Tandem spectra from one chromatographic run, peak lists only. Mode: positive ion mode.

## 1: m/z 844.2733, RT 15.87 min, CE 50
654.357=1.000
767.436=0.945
837.620=0.762
833.446=0.705
553.310=0.678
772.433=0.675
823.200=0.674

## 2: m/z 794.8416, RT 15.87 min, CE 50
84.081=1.000
86.097=0.559
511.971=0.541
129.156=0.477
305.960=0.448
495.302=0.408

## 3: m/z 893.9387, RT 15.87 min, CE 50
553.313=1.000
767.435=0.767
654.363=0.604

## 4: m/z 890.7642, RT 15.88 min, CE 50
767.438=1.000
654.358=0.979
553.311=0.402
749.440=0.378
866.512=0.374
820.484=0.372
655.362=0.365
768.446=0.357
772.429=0.316
813.426=0.290
524.248=0.285
807.426=0.278
467.188=0.275
554.290=0.272
546.260=0.270
637.334=0.255
772.928=0.248
445.210=0.242

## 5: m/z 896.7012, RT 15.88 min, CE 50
654.365=1.000

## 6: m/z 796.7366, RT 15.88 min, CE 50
654.359=1.000
767.441=0.964
553.314=0.519
467.188=0.478
637.342=0.474
749.437=0.445
772.429=0.370
655.363=0.352
713.414=0.351
768.433=0.351
794.122=0.331
636.856=0.330
538.230=0.319
612.382=0.284
453.213=0.278
593.329=0.264
629.333=0.260
750.420=0.258

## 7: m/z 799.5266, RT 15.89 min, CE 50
654.357=1.000
767.446=0.683
749.443=0.593
793.886=0.547
474.980=0.382
637.325=0.378

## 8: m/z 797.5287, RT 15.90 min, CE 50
767.436=1.000
654.359=0.954
553.310=0.625
467.190=0.570
655.364=0.391
768.447=0.367
554.290=0.353
412.216=0.293
593.327=0.280
749.442=0.280
538.224=0.275
524.246=0.272
476.264=0.265
612.390=0.264
578.316=0.241
750.428=0.234
696.368=0.230
400.161=0.223

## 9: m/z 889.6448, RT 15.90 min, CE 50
517.226=1.000
573.216=0.948
440.664=0.938

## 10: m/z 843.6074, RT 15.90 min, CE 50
767.449=1.000
772.420=0.885
654.364=0.856
656.368=0.813
453.219=0.620

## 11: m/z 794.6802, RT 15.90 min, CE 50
110.071=1.000
530.829=0.542
350.784=0.507
114.016=0.447
417.083=0.423
190.813=0.399

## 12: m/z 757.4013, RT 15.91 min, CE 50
654.360=1.000
637.337=0.396
553.312=0.331
467.187=0.285
445.206=0.250
729.402=0.233
466.280=0.218
693.383=0.207
538.224=0.203
455.223=0.192
564.275=0.182
693.908=0.182

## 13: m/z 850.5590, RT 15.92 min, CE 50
507.291=1.000

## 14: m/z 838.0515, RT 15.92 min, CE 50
110.071=1.000
129.103=0.353

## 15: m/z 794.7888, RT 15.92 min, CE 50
110.071=1.000
84.081=0.534
86.097=0.471
120.081=0.363
220.760=0.341
192.803=0.324
316.076=0.298

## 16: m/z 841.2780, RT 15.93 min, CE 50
654.358=1.000
767.439=0.858
655.364=0.488
768.449=0.440
553.307=0.438
656.373=0.387
749.439=0.376
772.429=0.360
467.190=0.347
772.929=0.331
813.431=0.297
637.328=0.287
538.227=0.275
820.485=0.261
524.243=0.252
466.278=0.242
497.214=0.230
441.193=0.227

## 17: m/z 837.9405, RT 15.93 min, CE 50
110.072=1.000
228.413=0.322
457.489=0.305
117.602=0.298
223.383=0.261
140.599=0.256
147.324=0.251

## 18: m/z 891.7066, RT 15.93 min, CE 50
767.446=1.000
654.359=0.998
768.446=0.637
866.519=0.488
655.362=0.477
405.228=0.447
497.226=0.443
851.476=0.435

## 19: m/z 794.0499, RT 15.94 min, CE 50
110.071=1.000
726.590=0.550
90.782=0.439
84.301=0.435
209.764=0.387
112.594=0.376
158.303=0.374

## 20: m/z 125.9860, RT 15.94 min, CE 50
108.044=1.000
48.935=0.415
56.034=0.397

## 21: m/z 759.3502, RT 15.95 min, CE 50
637.312=1.000

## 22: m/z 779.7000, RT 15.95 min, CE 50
533.639=1.000
428.804=0.874
678.248=0.842
754.938=0.760
402.733=0.730
511.402=0.716
403.460=0.696

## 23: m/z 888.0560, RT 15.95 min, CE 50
110.071=1.000
120.081=0.389
129.102=0.376
117.748=0.153
118.766=0.152

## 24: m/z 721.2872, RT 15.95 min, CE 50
717.801=1.000

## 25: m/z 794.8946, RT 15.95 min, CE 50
86.096=1.000
110.071=0.928
84.081=0.721
349.718=0.631
632.960=0.602
282.205=0.555

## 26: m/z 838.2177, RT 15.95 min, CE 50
110.071=1.000
129.102=0.370
423.366=0.340
294.281=0.331

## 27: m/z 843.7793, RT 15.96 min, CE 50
654.365=1.000
767.435=0.986
813.440=0.595
693.383=0.524
656.371=0.480
797.448=0.478
521.234=0.402

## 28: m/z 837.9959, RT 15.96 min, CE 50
110.071=1.000
129.103=0.858
428.248=0.531
306.300=0.503
96.893=0.494
202.146=0.423

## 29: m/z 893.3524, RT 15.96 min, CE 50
654.353=1.000
767.451=0.950
866.514=0.674
524.244=0.541
423.304=0.503
834.732=0.502

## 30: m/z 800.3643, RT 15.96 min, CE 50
721.654=1.000
585.487=0.883

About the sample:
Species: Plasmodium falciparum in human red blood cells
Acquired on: Thermo Orbitrap Exploris 240
Material: red blood cells
Dose: 41 µM
Strain: PfD7-GFP
Health: infected
Time: 12 h
This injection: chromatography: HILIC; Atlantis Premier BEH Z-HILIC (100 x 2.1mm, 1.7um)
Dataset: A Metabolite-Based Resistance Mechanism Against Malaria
